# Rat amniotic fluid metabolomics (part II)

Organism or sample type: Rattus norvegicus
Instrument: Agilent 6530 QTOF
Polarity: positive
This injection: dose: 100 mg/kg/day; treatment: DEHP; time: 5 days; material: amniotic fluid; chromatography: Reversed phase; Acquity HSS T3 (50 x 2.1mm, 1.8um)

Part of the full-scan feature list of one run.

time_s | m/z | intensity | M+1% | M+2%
30 | 110.009 | 9.4e5 | 16 | 14
30 | 151.036 | 4.5e5 | 18 | 14
30 | 146.165 | 2.7e5 | - | -
30 | 223.989 | 6.6e4 | - | -
30 | 225.988 | 2.2e4 | - | -
30 | 224.990 | 2.1e4 | - | -
31 | 147.113 | 6.2e5 | 7 | -
31 | 130.087 | 1.2e5 | 6 | -
31 | 133.097 | 4.4e4 | - | -
31 | 215.088 | 1.9e4 | - | -
31 | 129.138 | 1.5e4 | - | -
31 | 84.081 | 1.4e4 | - | -
31 | 203.223 | 1.0e5 | 13 | -
31 | 116.071 | 1.4e4 | - | -
32 | 272.945 | 2.0e4 | 16 | 18
32 | 509.019 | 1.4e4 | - | -
32 | 373.044 | 1.2e4 | 26 | -
32 | 327.052 | 1.2e5 | 9 | -
32 | 169.095 | 9.3e4 | 8 | -
32 | 531.014 | 4.1e4 | 14 | -
32 | 463.027 | 3.5e4 | - | -
32 | 395.040 | 2.7e4 | 11 | -
32 | 599.001 | 2.3e4 | - | -
32 | 666.988 | 1.9e4 | - | -
32 | 408.920 | 1.4e4 | 20 | 20
32 | 802.964 | 1.4e4 | - | -
33 | 226.952 | 4.0e5 | 3 | 1
33 | 90.977 | 1.6e5 | - | -
33 | 158.964 | 1.2e5 | - | -
33 | 430.915 | 7.9e4 | - | -
33 | 362.927 | 6.9e4 | - | -
33 | 498.902 | 4.1e4 | - | -
33 | 259.064 | 3.4e4 | 9 | -
33 | 566.890 | 3.1e4 | - | -
33 | 242.926 | 3.0e4 | - | -
33 | 702.864 | 2.5e4 | - | -
33 | 294.939 | 2.4e4 | - | -
33 | 634.878 | 2.2e4 | - | -
33 | 770.853 | 1.9e4 | - | -
33 | 191.077 | 1.3e5 | 7 | -
33 | 352.899 | 2.2e4 | - | -
34 | 216.924 | 1.0e5 | - | -
34 | 427.153 | 5.8e4 | 14 | -
34 | 218.921 | 3.3e4 | - | -
34 | 82.946 | 2.4e4 | - | -
34 | 359.166 | 2.1e4 | - | -
34 | 495.139 | 1.4e4 | 20 | -
34 | 527.254 | 2.3e4 | - | -
37 | 221.164 | 1.5e5 | 11 | -
37 | 147.055 | 9.5e4 | - | -
37 | 383.097 | 7.1e4 | 13 | -
37 | 292.177 | 5.9e4 | - | -
37 | 306.192 | 3.1e4 | - | -
37 | 205.042 | 2.1e4 | - | -
37 | 198.840 | 1.5e4 | - | -
38 | 61.023 | 3.8e5 | 2 | -
38 | 162.091 | 1.0e5 | - | -
38 | 193.132 | 8.2e4 | 10 | -
38 | 121.051 | 4.7e4 | - | -
38 | 196.843 | 1.5e4 | - | -
38 | 235.142 | 1.4e4 | - | -
38 | 249.133 | 1.2e5 | 11 | -
38 | 257.125 | 9.7e4 | - | -
38 | 136.027 | 2.6e4 | - | -
39 | 132.056 | 5.1e5 | 5 | -
39 | 154.037 | 8.2e4 | - | -
39 | 320.207 | 5.4e4 | - | -
39 | 90.036 | 1.8e4 | - | -
39 | 346.224 | 3.5e4 | - | -
40 | 204.110 | 3.2e4 | - | -
42 | 258.973 | 1.4e4 | 9 | -
43 | 215.010 | 2.9e5 | 7 | 1
43 | 236.991 | 7.6e4 | - | -
43 | 451.001 | 2.1e4 | 17 | -
43 | 61.035 | 1.3e4 | - | -
43 | 472.984 | 1.3e4 | 18 | -
44 | 175.112 | 4.8e4 | - | -
44 | 147.069 | 2.5e4 | - | -
44 | 429.021 | 1.6e4 | - | -
44 | 120.064 | 1.2e4 | - | -
44 | 130.080 | 2.1e4 | - | -
48 | 135.004 | 3.6e4 | - | -
48 | 147.110 | 2.9e4 | - | -
48 | 150.167 | 4.2e4 | - | -
48 | 194.024 | 1.3e4 | - | -
50 | 84.044 | 2.9e4 | 5 | -
50 | 130.049 | 3.1e5 | 6 | -
50 | 152.036 | 1.1e5 | 7 | -
50 | 259.091 | 2.1e4 | - | -
50 | 174.016 | 1.7e4 | - | -
51 | 140.067 | 2.2e4 | - | -
52 | 118.085 | 1.6e6 | 6 | 1
52 | 72.080 | 1.2e6 | 5 | -
52 | 55.054 | 3.0e4 | - | -
53 | 192.033 | 1.4e4 | 12 | -
54 | 204.120 | 4.1e4 | 11 | -
54 | 148.096 | 2.6e4 | 9 | -
55 | 348.069 | 1.8e4 | - | -
55 | 455.187 | 4.1e4 | 23 | -
55 | 250.078 | 2.0e4 | 12 | -
55 | 477.169 | 1.6e4 | 24 | -
55 | 453.171 | 1.5e4 | 26 | -
56 | 192.157 | 8.3e4 | 10 | -
56 | 112.049 | 3.7e4 | - | -
56 | 407.189 | 1.6e4 | 25 | -
56 | 228.096 | 1.5e4 | - | -
56 | 158.116 | 2.4e5 | 9 | 1
56 | 180.097 | 2.5e4 | - | -
57 | 135.016 | 1.6e4 | - | -
58 | 150.057 | 1.9e6 | 6 | 4
58 | 182.080 | 1.2e6 | - | -
58 | 133.030 | 3.0e5 | 6 | -
58 | 104.051 | 1.7e5 | 5 | 5
58 | 204.062 | 5.7e4 | - | -
58 | 56.049 | 1.6e4 | - | -
58 | 102.053 | 1.2e4 | 8 | -
58 | 159.025 | 2.0e4 | - | -
58 | 166.056 | 1.8e4 | 12 | -
58 | 174.992 | 1.5e4 | - | -
59 | 154.046 | 2.4e4 | - | -
59 | 132.072 | 1.3e4 | - | -
60 | 280.137 | 1.3e4 | - | -
61 | 215.015 | 1.2e5 | 7 | -
61 | 318.119 | 1.6e4 | 18 | -
61 | 254.149 | 1.3e4 | - | -
62 | 166.063 | 1.8e4 | - | -
64 | 137.046 | 3.6e4 | - | -
65 | 123.054 | 1.8e5 | 8 | -
67 | 172.039 | 3.1e4 | - | -
70 | 152.030 | 2.7e4 | - | -
70 | 84.044 | 1.3e4 | - | -
71 | 130.049 | 1.2e5 | 6 | -
71 | 129.051 | 1.3e5 | - | -
71 | 255.133 | 1.4e4 | 16 | -
74 | 154.046 | 2.2e4 | 7 | -
76 | 228.082 | 1.3e4 | - | -
76 | 218.136 | 1.2e4 | 17 | -
77 | 182.079 | 2.7e6 | 11 | 1
77 | 165.052 | 4.4e5 | 10 | 1
77 | 136.073 | 2.0e5 | 9 | -
77 | 204.061 | 7.8e4 | 11 | -
77 | 147.041 | 1.6e4 | 13 | -
78 | 126.064 | 1.9e4 | - | -
85 | 402.127 | 1.5e4 | 26 | 15
88 | 132.102 | 6.0e6 | 8 | -
88 | 86.097 | 2.7e6 | 6 | -
88 | 432.238 | 3.0e4 | 22 | -
89 | 154.084 | 6.1e4 | - | -
93 | 134.107 | 4.2e4 | 6 | -
95 | 291.070 | 1.7e4 | 16 | -
99 | 131.076 | 1.0e5 | - | -
100 | 105.529 | 1.4e4 | - | -
103 | 169.049 | 1.7e4 | - | -
105 | 268.105 | 1.2e5 | - | -
105 | 154.051 | 4.3e4 | - | -
106 | 269.104 | 2.0e4 | 14 | -
107 | 153.066 | 1.0e5 | - | -
107 | 175.048 | 9.7e4 | - | -
108 | 137.046 | 3.6e4 | - | -
109 | 291.071 | 2.0e4 | 13 | -
110 | 162.059 | 1.8e6 | 8 | 5
110 | 58.066 | 1.4e4 | - | -
110 | 145.034 | 1.2e4 | 13 | -
113 | 294.156 | 1.5e4 | - | -
114 | 182.079 | 1.3e4 | 14 | -
117 | 279.101 | 1.5e4 | - | -
119 | 141.959 | 1.8e4 | - | -
124 | 169.047 | 1.2e4 | - | -
125 | 247.129 | 3.4e4 | 13 | -
126 | 147.053 | 7.5e4 | 7 | -
130 | 209.092 | 2.4e5 | 11 | 3
130 | 192.066 | 6.4e4 | 13 | -
134 | 173.078 | 1.6e4 | 8 | -
135 | 367.151 | 3.5e4 | 20 | 3
140 | 84.960 | 2.3e4 | - | -
141 | 279.102 | 1.7e4 | 14 | 11
147 | 247.093 | 1.6e4 | 13 | -
147 | 103.023 | 1.6e4 | 9 | -
148 | 250.003 | 1.3e4 | 14 | -
148 | 166.052 | 7.1e6 | 12 | 1
148 | 120.048 | 1.6e6 | 9 | -
148 | 188.033 | 1.3e5 | 10 | -
148 | 149.025 | 6.4e4 | 10 | -
148 | 131.015 | 4.3e4 | 12 | -
148 | 534.165 | 4.2e4 | 32 | 8
148 | 556.149 | 1.3e4 | 32 | -
149 | 210.015 | 1.2e4 | 11 | -
158 | 122.052 | 3.6e4 | - | -
160 | 132.101 | 1.8e4 | - | -
161 | 141.957 | 1.7e4 | - | -
164 | 141.959 | 1.8e4 | - | -
166 | 232.154 | 8.3e4 | 12 | 2
168 | 311.124 | 1.8e4 | 18 | -
196 | 220.119 | 1.1e6 | 10 | 1
196 | 242.101 | 7.0e5 | 10 | 1
196 | 461.212 | 3.0e5 | 20 | 5
196 | 477.177 | 1.4e5 | 20 | 5
196 | 150.050 | 6.3e4 | 14 | -
196 | 258.067 | 3.5e4 | 12 | 5
196 | 483.193 | 1.4e4 | 20 | 9
197 | 129.537 | 1.0e5 | 3 | 3
197 | 239.093 | 8.7e4 | 20 | -
197 | 130.038 | 1.2e4 | - | -
204 | 157.084 | 5.5e4 | 8 | 2
206 | 146.117 | 2.5e4 | - | -
214 | 205.098 | 2.3e6 | 14 | 41
214 | 188.071 | 1.0e6 | - | -
214 | 189.070 | 5.0e5 | 11 | 1
214 | 227.080 | 7.4e4 | 14 | 39
214 | 409.188 | 6.0e4 | 27 | 82
214 | 207.217 | 5.9e4 | - | -
214 | 159.092 | 1.6e4 | - | -
214 | 146.061 | 1.2e4 | - | -
215 | 204.123 | 2.5e4 | - | -
223 | 139.073 | 2.7e4 | - | -
226 | 157.084 | 1.0e5 | 7 | -
232 | 220.120 | 2.6e5 | 12 | 1
232 | 242.102 | 1.5e4 | 16 | -
234 | 207.110 | 1.7e4 | 12 | -
248 | 195.113 | 1.2e4 | 14 | -
257 | 217.097 | 1.3e4 | 15 | -
258 | 210.044 | 1.3e4 | 14 | -
260 | 157.083 | 1.5e4 | - | -
262 | 147.058 | 1.4e4 | 13 | -
267 | 136.073 | 1.3e5 | 7 | -
267 | 114.092 | 6.0e4 | 11 | -
267 | 249.157 | 1.2e4 | 13 | -
268 | 298.097 | 5.1e4 | 15 | 6
273 | 246.170 | 2.1e4 | 16 | -
274 | 261.145 | 9.3e4 | 14 | 2
282 | 210.044 | 2.3e4 | - | -
292 | 183.099 | 1.6e4 | 11 | -
302 | 295.129 | 5.3e4 | 16 | 3
307 | 84.960 | 4.1e4 | - | -
313 | 263.128 | 2.9e4 | 16 | 3
316 | 201.065 | 1.6e4 | 11 | 10
318 | 121.051 | 8.1e5 | 7 | -
318 | 139.061 | 7.8e5 | 8 | 1
319 | 138.063 | 1.2e4 | - | -
333 | 922.010 | 2.0e4 | 11 | -
339 | 413.144 | 2.0e4 | 19 | 4
388 | 251.104 | 1.7e4 | 17 | -
397 | 197.116 | 1.2e5 | 10 | 1
464 | 146.061 | 2.6e4 | 12 | 2
464 | 168.042 | 1.9e4 | 12 | -
501 | 497.926 | 1.8e4 | 74 | -
509 | 182.566 | 7.3e4 | 4 | -
510 | 213.566 | 1.3e4 | 31 | -
510 | 271.080 | 1.2e4 | 15 | -
510 | 283.134 | 2.1e5 | 18 | -
510 | 369.132 | 1.2e5 | 20 | 3
510 | 285.149 | 1.1e5 | 20 | 3
510 | 267.139 | 7.9e4 | 20 | 3
510 | 343.155 | 4.0e4 | 24 | 5
510 | 239.144 | 3.0e4 | 18 | 4
510 | 386.636 | 2.9e4 | 47 | -
510 | 203.079 | 1.8e4 | 27 | -
510 | 265.123 | 1.4e4 | 22 | -
511 | 329.140 | 4.6e5 | 20 | 3
511 | 311.129 | 2.0e5 | 20 | 4
511 | 715.273 | 1.7e5 | 41 | 12
511 | 712.263 | 9.4e4 | 88 | -
511 | 539.193 | 6.7e4 | 65 | -
511 | 366.124 | 6.6e4 | 44 | -
511 | 364.176 | 2.9e4 | 21 | -
511 | 212.086 | 1.8e4 | - | -
511 | 183.067 | 1.7e4 | - | -
511 | 427.091 | 1.2e4 | 25 | 39
512 | 234.079 | 3.6e4 | - | -
512 | 431.102 | 2.2e4 | - | -
535 | 235.087 | 1.7e4 | 30 | -
535 | 331.155 | 4.0e4 | 20 | 4
535 | 303.160 | 2.9e4 | 21 | 4
535 | 285.149 | 1.2e4 | 19 | -
604 | 185.115 | 3.3e4 | 9 | -
614 | 229.142 | 6.7e4 | 11 | 2
622 | 229.142 | 6.5e4 | 11 | 2
639 | 233.079 | 2.4e4 | 12 | -
670 | 217.048 | 3.2e4 | 11 | -
825 | 225.111 | 1.6e4 | 12 | -
850 | 241.142 | 2.8e4 | 14 | 2
850 | 209.116 | 1.5e4 | 13 | -
870 | 268.189 | 3.2e4 | 16 | 2
870 | 236.162 | 2.6e4 | - | -
870 | 214.181 | 1.4e4 | 18 | -
872 | 399.179 | 5.9e4 | 24 | 4
872 | 331.206 | 2.0e4 | 21 | -
872 | 317.137 | 1.7e4 | 19 | 5
872 | 277.144 | 1.4e4 | 17 | -
873 | 261.111 | 1.2e4 | 16 | -
878 | 213.147 | 5.5e4 | - | -
882 | 238.179 | 3.5e4 | 16 | -
886 | 172.977 | 2.0e4 | - | -
901 | 245.080 | 2.3e4 | 14 | -
916 | 180.136 | 1.7e4 | 12 | -
917 | 158.154 | 1.7e4 | 14 | -
931 | 299.127 | 1.2e4 | 19 | -
945 | 141.959 | 3.5e4 | - | -
948 | 194.558 | 3.5e4 | 21 | -
948 | 167.024 | 2.6e4 | - | -
948 | 331.116 | 9.8e4 | 17 | 3
948 | 149.023 | 2.0e4 | - | -
948 | 347.082 | 1.9e4 | 16 | 4
948 | 143.107 | 1.4e4 | 11 | -
951 | 266.173 | 3.0e4 | 18 | 3
951 | 244.191 | 1.8e4 | 19 | -
951 | 226.181 | 1.4e4 | 15 | -
970 | 282.205 | 1.6e5 | 15 | 2
970 | 250.178 | 9.8e4 | 15 | 2
970 | 228.196 | 9.1e4 | 15 | 2
1022 | 274.274 | 1.8e4 | 21 | 2
1039 | 333.168 | 2.9e4 | 20 | -
1039 | 311.186 | 1.6e4 | 20 | 8
1040 | 398.242 | 1.2e4 | 30 | -
1079 | 239.162 | 6.8e4 | 13 | 2
1091 | 239.162 | 2.9e4 | 13 | -
1092 | 337.106 | 1.3e5 | 19 | 3
1098 | 616.178 | 2.4e5 | 38 | 9
1098 | 684.164 | 1.5e4 | 45 | 14
1098 | 614.176 | 1.6e4 | 41 | -
1102 | 614.165 | 1.5e4 | - | -
1103 | 238.112 | 1.3e4 | - | -
1122 | 296.220 | 2.1e4 | - | -
1128 | 373.163 | 1.7e4 | 23 | 5
1132 | 249.183 | 3.5e4 | 14 | 4
1136 | 519.330 | 1.2e4 | 36 | 9
1147 | 249.183 | 3.6e4 | 18 | -
1155 | 158.998 | 1.4e4 | - | -
1163 | 331.189 | 1.9e4 | 21 | 7
1172 | 273.183 | 1.5e4 | 20 | -
1173 | 503.335 | 5.1e4 | 32 | 6
1173 | 445.332 | 4.9e4 | 32 | 7
1173 | 565.306 | 1.8e4 | 33 | -
1177 | 291.196 | 1.7e4 | 22 | -
1178 | 331.189 | 5.2e4 | 20 | -
1183 | 235.169 | 2.6e4 | 16 | 5
1193 | 481.354 | 3.6e5 | 31 | 6
1193 | 503.336 | 2.2e5 | 30 | 6
1193 | 983.680 | 1.1e5 | 64 | 22
1193 | 565.306 | 9.0e4 | 32 | 8
1193 | 606.332 | 4.5e4 | 36 | 10
1204 | 399.179 | 6.7e4 | 25 | 5
1204 | 377.197 | 1.5e4 | 23 | 6
1205 | 249.184 | 1.5e4 | 20 | 8
1230 | 365.137 | 3.2e4 | 23 | 5
1233 | 300.290 | 2.5e4 | 21 | -
1234 | 355.227 | 1.3e4 | 25 | -
1236 | 289.156 | 1.4e4 | 15 | -
1240 | 279.160 | 3.2e4 | 18 | -
1241 | 301.142 | 2.8e5 | 17 | 2
1241 | 149.023 | 1.2e4 | - | -
1244 | 289.155 | 1.5e4 | 16 | -
1245 | 336.129 | 1.6e4 | - | -
1245 | 335.126 | 8.2e4 | 21 | 3
1250 | 301.142 | 3.2e5 | 17 | 2
1250 | 279.161 | 3.2e4 | 18 | -
1250 | 205.086 | 1.8e4 | 13 | -
1250 | 579.294 | 1.5e4 | 37 | 10
1250 | 149.024 | 1.4e4 | - | -
1254 | 126.985 | 2.1e4 | - | -
1267 | 293.209 | 1.5e4 | 19 | -
1273 | 281.212 | 1.4e4 | 22 | -
1275 | 372.347 | 2.2e4 | 27 | -
1282 | 269.209 | 6.7e4 | 16 | 3
1282 | 295.224 | 1.3e4 | 21 | 11
1286 | 421.233 | 1.4e4 | 22 | -
1290 | 313.235 | 1.7e4 | - | -
1292 | 315.192 | 2.4e4 | 21 | -
1294 | 468.310 | 5.1e4 | 26 | 5
1294 | 253.632 | 4.7e4 | 28 | -
1294 | 490.292 | 2.7e4 | 25 | -
1294 | 315.163 | 2.0e4 | - | -
1303 | 309.205 | 2.0e6 | 18 | 2
1303 | 199.169 | 1.3e5 | 14 | -
1303 | 111.117 | 1.2e5 | 10 | -
1303 | 371.176 | 7.3e4 | 17 | -
1303 | 595.420 | 6.2e4 | 37 | 9
1303 | 183.602 | 3.5e4 | 28 | -
1303 | 256.086 | 3.2e4 | - | -
1303 | 306.198 | 2.3e4 | 39 | -
1303 | 304.249 | 1.9e4 | - | -
1303 | 325.179 | 1.5e4 | 21 | -
1303 | 332.280 | 1.4e4 | 26 | 6
1303 | 204.115 | 1.4e4 | - | -
1303 | 389.150 | 1.2e4 | 23 | 42
1303 | 215.059 | 3.2e4 | 8 | -
1303 | 69.070 | 2.4e4 | 7 | -
1303 | 287.222 | 2.2e4 | 21 | -
1304 | 369.384 | 1.2e4 | 28 | -
1305 | 430.390 | 2.4e4 | 30 | 5
1306 | 400.379 | 4.5e4 | 28 | 4
1306 | 280.159 | 3.6e4 | - | -
1306 | 239.132 | 1.3e4 | 14 | -
1307 | 278.639 | 1.5e4 | 32 | -
1307 | 518.324 | 1.4e4 | 34 | -
1310 | 494.325 | 8.9e4 | 25 | 5
1310 | 266.640 | 7.5e4 | 28 | -
1310 | 516.307 | 5.5e4 | 30 | -
1314 | 609.341 | 6.6e4 | 38 | 9
1317 | 520.340 | 4.4e4 | 30 | 6
